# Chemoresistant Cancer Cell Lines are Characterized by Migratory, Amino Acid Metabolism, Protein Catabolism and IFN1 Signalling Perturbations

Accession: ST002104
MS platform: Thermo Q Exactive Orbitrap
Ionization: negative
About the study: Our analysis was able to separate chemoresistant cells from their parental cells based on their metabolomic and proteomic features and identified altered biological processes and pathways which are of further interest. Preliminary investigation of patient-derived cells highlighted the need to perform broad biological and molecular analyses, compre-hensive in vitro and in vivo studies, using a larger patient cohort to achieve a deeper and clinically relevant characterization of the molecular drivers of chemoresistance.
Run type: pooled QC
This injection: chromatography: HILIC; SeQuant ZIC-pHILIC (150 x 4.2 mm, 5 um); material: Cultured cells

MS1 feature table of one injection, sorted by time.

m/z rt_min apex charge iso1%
449.8649 15.13 1.5e6 - -
379.9556 15.13 1.4e6 - -
505.8265 15.13 8.4e5 - -
625.7380 15.13 5.5e5 - -
255.2326 15.13 5.0e5 - -
116.0714 15.13 4.7e5 - -
713.4727 15.13 4.5e5 - -
202.1526 15.13 4.2e5 - -
601.8371 15.13 4.1e5 - -
171.0062 15.14 1.2e6 - -
129.0166 15.14 9.3e5 - -
487.8611 15.14 5.0e5 - -
497.8124 15.14 4.7e5 - -
429.9014 15.16 8.8e5 - -
240.0016 15.16 8.6e5 - -
165.9730 15.16 6.2e5 - -
225.7957 15.16 5.3e5 - -
126.9978 15.17 1.5e6 - -
237.1260 15.17 1.2e6 - -
297.9604 15.17 5.0e5 - -
271.9374 15.17 5.0e5 - -
182.0431 15.19 1.1e6 - -
218.0201 15.19 8.3e5 - -
299.9572 15.19 4.5e5 - -
97.9776 15.20 7.0e5 - -
210.0282 15.22 2.1e6 - -
232.0101 15.22 1.8e6 - -
416.7956 15.22 1.1e6 - -
441.7971 15.22 7.0e5 - -
382.8393 15.22 6.1e5 - -
446.7988 15.22 5.7e5 - -
190.9546 15.22 4.7e5 - -
368.7485 15.22 4.4e5 - -
252.8176 15.22 4.3e5 - -
606.0737 15.23 1.8e6 - -
445.7748 15.23 1.7e6 - -
680.7065 15.23 9.6e5 - -
183.9836 15.23 9.2e5 - -
267.9870 15.23 8.6e5 - -
686.0139 15.23 7.7e5 - -
